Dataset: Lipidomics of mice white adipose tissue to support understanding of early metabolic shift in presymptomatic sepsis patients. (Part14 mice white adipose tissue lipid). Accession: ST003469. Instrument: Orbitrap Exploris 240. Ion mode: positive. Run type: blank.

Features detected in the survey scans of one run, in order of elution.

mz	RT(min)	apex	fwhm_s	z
991.735	20.12	8.4e4	8	-
746.046	20.12	7.3e4	7	-
573.359	20.12	6.8e4	10	-
535.335	20.12	5.9e4	7	-
703.507	20.13	5.5e4	14	-
849.630	20.13	5.0e4	11	-
659.481	20.15	7.0e4	14	-
732.446	20.15	6.5e4	19	-
631.393	20.15	5.9e4	5	-
890.651	20.15	5.2e4	7	-
578.938	20.15	5.0e4	9	-
541.451	20.15	5.0e4	7	-
735.537	20.16	9.8e4	18	-
769.567	20.16	7.7e4	4	-
510.400	20.16	7.7e4	194	-
673.493	20.16	5.7e4	8	-
1091.743	20.16	5.6e4	12	-
775.065	20.16	5.3e4	14	-
839.625	20.17	1.3e5	38	-
565.567	20.17	8.3e4	50	-
794.582	20.17	6.2e4	3	-
763.563	20.17	5.5e4	5	-
587.868	20.17	5.4e4	19	-
609.881	20.17	4.8e4	7	-
1041.633	20.18	5.8e4	8	-
742.673	20.18	5.2e4	5	-
1101.816	20.19	5.4e4	9	-
469.296	20.19	5.2e4	4	-
834.224	20.20	7.0e4	33	-
565.855	20.20	6.1e4	33	-
573.359	20.21	6.3e4	5	-
612.163	20.21	6.2e4	23	-
701.408	20.22	6.5e4	8	-
623.803	20.22	6.4e4	14	-
806.594	20.22	6.4e4	11	-
934.029	20.22	5.9e4	5	-
972.388	20.22	5.5e4	9	-
491.309	20.22	5.2e4	8	-
321.264	20.22	5.0e4	26	-
875.986	20.23	1.0e5	10	-
799.589	20.23	8.5e4	10	-
835.618	20.23	7.0e4	4	-
833.606	20.23	6.6e4	6	-
798.926	20.23	5.8e4	12	-
508.457	20.23	5.2e4	4	-
616.463	20.24	1.8e5	457	-
220.003	20.24	7.0e4	105	-
832.608	20.24	6.2e4	3	-
755.551	20.24	5.8e4	6	-
365.106	20.24	4.9e4	5	-
760.549	20.26	8.4e4	12	-
855.971	20.26	8.3e4	22	-
757.555	20.26	7.1e4	14	-
480.426	20.26	6.5e4	45	-
780.571	20.27	5.8e4	7	-
329.005	20.28	9.5e4	72	-
743.546	20.28	7.2e4	14	-
834.616	20.28	6.9e4	7	-
453.344	20.28	6.0e4	36	-
1188.377	20.28	5.3e4	4	-
379.917	20.28	5.3e4	11	-
825.108	20.28	5.2e4	5	-
991.732	20.28	4.8e4	4	-
659.480	20.29	7.7e4	8	-
628.464	20.29	7.3e4	28	-
894.662	20.29	6.3e4	18	-
285.154	20.29	5.8e4	48	-
1159.357	20.29	5.1e4	5	-
464.431	20.30	6.5e4	58	-
469.296	20.30	5.6e4	7	-
556.174	20.30	5.2e4	10	-
601.472	20.30	5.0e4	6	-
787.076	20.31	8.3e4	8	-
774.900	20.31	5.7e4	7	-
755.221	20.31	5.4e4	7	-
705.519	20.31	5.4e4	6	-
665.461	20.31	5.3e4	18	-
584.358	20.31	5.1e4	29	-
691.506	20.32	7.9e4	13	-
748.051	20.32	7.1e4	5	-
834.225	20.32	6.9e4	26	-
925.272	20.32	5.4e4	7	-
818.594	20.33	1.0e5	26	-
666.002	20.33	9.3e4	93	-
753.563	20.33	9.2e4	28	-
926.270	20.33	7.1e4	31	-
573.359	20.33	6.1e4	3	-
686.201	20.33	5.8e4	7	-
604.791	20.34	8.7e4	98	-
1040.632	20.35	8.9e4	235	-
1071.792	20.35	8.5e4	55	-
672.491	20.35	7.3e4	100	-
585.443	20.35	6.9e4	52	-
776.574	20.36	8.8e4	12	-
714.528	20.36	6.8e4	7	-
898.667	20.36	6.1e4	12	-
464.131	20.36	5.7e4	15	-
832.607	20.36	5.5e4	3	-
624.236	20.36	5.1e4	15	-
895.335	20.37	6.4e4	9	-
762.821	20.37	6.3e4	6	-
875.318	20.37	6.3e4	16	-
653.407	20.37	5.7e4	10	-
661.495	20.39	9.1e4	77	-
1013.750	20.39	7.9e4	45	-
789.078	20.39	5.4e4	6	-
205.086	20.39	5.4e4	11	-
551.345	20.39	5.0e4	15	-
239.103	20.39	4.9e4	9	-
237.083	20.39	4.8e4	3	-
792.572	20.40	5.8e4	14	-
497.424	20.40	5.5e4	47	-
579.361	20.40	4.9e4	5	-
933.694	20.41	9.1e4	37	-
772.568	20.41	8.3e4	39	-
840.628	20.41	7.2e4	10	-
492.405	20.41	5.9e4	56	-
835.223	20.41	5.9e4	8	-
614.448	20.41	5.8e4	10	-
695.521	20.41	5.7e4	3	-
924.270	20.41	5.7e4	34	-
298.347	20.41	5.1e4	19	-
760.547	20.42	8.2e4	10	-
436.261	20.42	5.7e4	52	-
833.606	20.42	5.5e4	4	-
257.197	20.42	5.4e4	28	-
803.589	20.44	9.7e4	18	-
705.519	20.44	4.9e4	4	-
762.560	20.45	8.8e4	26	-
953.582	20.45	6.2e4	15	-
965.714	20.45	6.0e4	9	-
728.534	20.45	5.3e4	4	-
891.648	20.45	5.2e4	5	-
687.507	20.46	8.0e4	13	-
777.577	20.46	7.2e4	8	-
549.918	20.46	5.6e4	15	-
607.960	20.46	4.9e4	8	-
743.545	20.47	8.4e4	8	-
927.688	20.47	8.3e4	64	-
436.400	20.47	7.4e4	278	-
775.688	20.47	6.3e4	10	-
760.225	20.48	1.1e5	16	-
766.564	20.48	6.3e4	7	-
723.582	20.48	5.9e4	38	-
1008.728	20.48	5.6e4	5	-
795.583	20.48	5.5e4	6	-
297.242	20.48	5.4e4	5	-
675.508	20.48	4.8e4	7	-
835.618	20.49	9.3e4	18	-
894.999	20.49	9.1e4	50	-
571.461	20.49	8.6e4	189	-
757.556	20.49	8.5e4	5	-
672.527	20.49	7.8e4	29	-
789.576	20.49	7.7e4	14	-
663.167	20.49	7.0e4	16	-
477.302	20.49	6.6e4	19	-
488.301	20.49	5.5e4	18	-
541.451	20.49	5.4e4	8	-
369.429	20.49	5.3e4	16	-
595.372	20.49	5.2e4	10	-
832.605	20.49	5.0e4	4	-
1043.272	20.51	9.0e4	169	-
925.271	20.51	5.7e4	22	-
631.393	20.51	5.6e4	7	-
789.482	20.51	5.2e4	12	-
1048.802	20.51	5.0e4	18	-
742.674	20.51	5.0e4	12	-
753.064	20.52	1.5e5	34	-
294.939	20.52	1.5e5	115	-
437.875	20.52	7.1e4	57	-
1014.752	20.52	6.9e4	24	-
1076.767	20.52	6.5e4	3	-
573.359	20.52	5.9e4	10	-
738.042	20.52	5.4e4	6	-
1063.785	20.52	5.0e4	10	-
682.180	20.53	1.3e5	18	-
585.443	20.53	8.4e4	5	-
780.572	20.53	8.2e4	33	-
834.616	20.53	6.8e4	30	-
833.608	20.53	6.2e4	3	-
464.131	20.53	5.2e4	14	-
701.409	20.53	5.1e4	7	-
559.425	20.53	5.0e4	17	-
745.548	20.54	9.5e4	6	-
636.981	20.54	7.6e4	19	-
469.296	20.54	6.3e4	12	-
796.583	20.54	6.3e4	20	-
256.300	20.54	5.9e4	22	-
557.348	20.55	8.8e4	69	-
801.588	20.55	7.2e4	14	-
784.574	20.55	6.5e4	5	-
425.364	20.55	5.8e4	42	-
665.461	20.55	5.2e4	10	-
844.618	20.55	5.0e4	7	-
674.504	20.56	6.8e4	31	-
920.558	20.56	6.5e4	17	-
543.842	20.56	6.1e4	17	-
791.590	20.57	8.4e4	45	-
934.028	20.57	6.6e4	10	-
920.667	20.57	5.6e4	6	-
934.682	20.57	5.3e4	5	-
819.596	20.58	6.6e4	5	-
285.928	20.58	6.4e4	41	-
1080.793	20.58	5.9e4	7	-
768.563	20.58	5.4e4	11	-
218.920	20.59	1.3e5	116	-
631.393	20.59	6.9e4	13	-
754.552	20.59	5.9e4	9	-
983.716	20.59	5.9e4	6	-
981.597	20.59	5.7e4	32	-
855.970	20.59	5.5e4	7	-
821.502	20.59	4.9e4	16	-
817.276	20.60	8.6e4	59	-
513.419	20.60	8.5e4	277	-
786.577	20.60	6.4e4	5	-
746.259	20.60	5.1e4	8	-
321.264	20.61	5.9e4	30	-
624.236	20.61	5.8e4	20	-
706.522	20.61	5.3e4	8	-
529.414	20.61	4.8e4	9	-
760.549	20.63	9.2e4	10	-
311.930	20.63	8.2e4	114	-
832.606	20.63	7.9e4	12	-
732.447	20.63	5.7e4	10	-
403.353	20.63	5.7e4	6	-
436.261	20.63	5.4e4	10	-
991.733	20.63	5.2e4	12	-
847.618	20.65	9.5e4	31	-
875.652	20.65	9.2e4	13	-
985.729	20.65	7.6e4	24	-
774.901	20.65	6.8e4	5	-
728.535	20.65	6.3e4	5	-
743.544	20.65	6.2e4	3	-
385.179	20.65	5.5e4	24	-
734.529	20.65	5.2e4	7	-
229.180	20.65	4.9e4	5	-
690.499	20.66	1.1e5	24	-
571.430	20.66	6.6e4	15	-
573.359	20.66	5.6e4	23	-
1072.793	20.66	5.2e4	7	-
775.067	20.67	6.9e4	10	-
731.037	20.67	6.8e4	7	-
612.163	20.67	6.5e4	32	-
673.414	20.67	6.5e4	47	-
541.450	20.67	6.0e4	10	-
1063.786	20.67	5.1e4	19	-
636.480	20.68	1.1e5	48	-
688.520	20.68	7.9e4	227	-
836.622	20.68	7.2e4	16	-
830.612	20.68	6.6e4	8	-
753.556	20.68	6.5e4	3	-
769.563	20.68	6.5e4	10	-
634.876	20.68	6.1e4	5	-
663.166	20.68	6.0e4	10	-
762.820	20.68	6.0e4	5	-
718.530	20.69	7.9e4	6	-
891.648	20.69	7.5e4	15	-
865.632	20.69	7.5e4	3	-
565.855	20.69	6.9e4	17	-
813.594	20.69	6.9e4	8	-
898.666	20.69	6.6e4	23	-
425.364	20.69	6.2e4	19	-
587.868	20.69	5.4e4	13	-
446.888	20.69	5.0e4	5	-
789.482	20.69	4.9e4	6	-
746.561	20.70	9.7e4	68	-
1042.770	20.70	7.7e4	13	-
701.409	20.70	6.9e4	14	-
516.374	20.70	5.7e4	21	-
653.408	20.70	4.9e4	5	-
732.447	20.71	8.5e4	20	-
686.505	20.71	8.3e4	104	-
840.626	20.71	8.0e4	8	-
956.709	20.71	7.2e4	59	-
607.960	20.71	7.1e4	7	-
1100.812	20.71	7.0e4	12	-
519.139	20.71	5.7e4	19	-
305.157	20.71	5.6e4	9	-
279.179	20.71	4.8e4	6	-
817.943	20.72	9.0e4	37	-
573.854	20.72	5.3e4	5	-
875.318	20.72	5.3e4	18	-
909.555	20.73	5.3e4	22	-
691.506	20.73	5.1e4	12	-
665.460	20.73	5.0e4	7	-
894.663	20.75	7.5e4	13	-
719.536	20.75	6.0e4	22	-
615.454	20.75	6.0e4	3	-
1188.377	20.75	5.2e4	5	-
1080.795	20.75	5.1e4	7	-
658.477	20.75	5.0e4	8	-
803.590	20.76	8.1e4	9	-
499.816	20.76	6.5e4	20	-
821.604	20.76	6.4e4	11	-
604.456	20.76	5.9e4	16	-
251.000	20.76	5.3e4	8	-
559.424	20.76	5.3e4	5	-
754.554	20.76	5.1e4	5	-
445.346	20.77	5.4e4	12	-
682.515	20.77	5.2e4	6	-
403.353	20.77	5.2e4	13	-
993.744	20.77	5.1e4	5	-
837.291	20.78	9.4e4	20	-
543.842	20.78	8.6e4	11	-
659.480	20.78	7.3e4	31	-
953.581	20.78	5.9e4	21	-
865.529	20.79	6.2e4	44	-
762.724	20.79	4.9e4	7	-
643.151	20.80	8.5e4	33	-
875.986	20.80	7.7e4	19	-
695.521	20.80	6.6e4	7	-
848.628	20.80	6.5e4	9	-
413.266	20.80	5.9e4	54	-
1071.791	20.80	5.8e4	31	-
911.665	20.80	5.6e4	7	-
469.296	20.80	5.3e4	22	-
529.414	20.80	4.8e4	7	-
498.452	20.81	6.2e4	11	-
934.682	20.81	5.8e4	4	-
500.379	20.81	4.9e4	5	-
914.347	20.82	8.9e4	33	-
926.270	20.82	6.3e4	19	-
757.555	20.82	6.1e4	12	-
835.622	20.82	6.1e4	3	-
232.897	20.83	7.5e4	92	-
825.604	20.83	7.1e4	11	-
639.659	20.83	6.0e4	38	-
775.563	20.83	6.0e4	12	-
700.520	20.83	5.7e4	4	-
840.126	20.84	1.4e5	27	-
801.587	20.84	7.7e4	12	-
740.882	20.84	7.1e4	7	-
585.443	20.84	6.9e4	11	-
983.715	20.84	6.2e4	17	-
895.334	20.84	6.0e4	12	-
767.064	20.84	4.9e4	7	-
914.679	20.86	7.8e4	37	-
806.592	20.86	7.3e4	10	-
1043.772	20.86	7.2e4	39	-
991.735	20.86	5.9e4	7	-
798.924	20.86	5.8e4	5	-
537.536	20.86	5.6e4	15	-
663.167	20.86	5.2e4	5	-
717.441	20.87	8.1e4	76	-
534.283	20.87	6.3e4	65	-
1014.751	20.87	6.2e4	11	-
607.960	20.87	6.2e4	7	-
779.574	20.87	6.1e4	5	-
628.464	20.87	5.9e4	24	-
298.347	20.87	5.9e4	7	-
1100.814	20.87	5.3e4	7	-
878.646	20.87	4.8e4	5	-
767.563	20.88	9.0e4	25	-
856.637	20.88	8.8e4	22	-
687.507	20.88	7.7e4	18	-
631.393	20.88	7.6e4	14	-
477.302	20.88	6.9e4	8	-
956.710	20.88	6.6e4	10	-
516.374	20.88	5.8e4	6	-
786.577	20.88	5.4e4	8	-
342.191	20.88	5.4e4	9	-
573.440	20.88	5.1e4	10	-
243.942	20.89	2.2e5	146	-
1130.334	20.89	6.2e4	6	-
1101.817	20.89	5.9e4	8	-
794.581	20.90	8.9e4	8	-
529.414	20.90	5.8e4	10	-
784.574	20.90	5.6e4	6	-
277.910	20.91	1.2e5	149	-
749.549	20.91	7.0e4	14	-
993.742	20.91	6.5e4	8	-
833.605	20.91	6.5e4	7	-
753.559	20.91	6.3e4	11	-
636.981	20.91	6.1e4	7	-
672.526	20.91	6.0e4	10	-
818.593	20.92	9.9e4	11	-
593.442	20.92	8.1e4	8	-
565.855	20.92	7.4e4	9	-
1041.634	20.92	7.0e4	45	-
535.335	20.92	7.0e4	40	-
703.507	20.92	6.6e4	9	-
587.868	20.92	6.3e4	8	-
436.261	20.92	5.2e4	9	-
237.083	20.92	5.1e4	11	-
469.393	20.93	6.7e4	45	-
363.310	20.93	6.7e4	16	-
584.358	20.93	6.1e4	13	-
758.055	20.93	5.8e4	5	-
609.881	20.93	5.8e4	9	-
997.608	20.93	5.7e4	7	-
789.576	20.93	5.2e4	6	-
413.266	20.93	5.2e4	8	-
508.457	20.93	5.2e4	5	-
792.573	20.93	5.1e4	9	-
745.457	20.93	5.1e4	5	-
1048.803	20.93	5.1e4	11	-
345.898	20.94	1.1e5	140	-
220.003	20.94	7.5e4	26	-
262.050	20.94	5.1e4	8	-
521.829	20.94	5.0e4	7	-
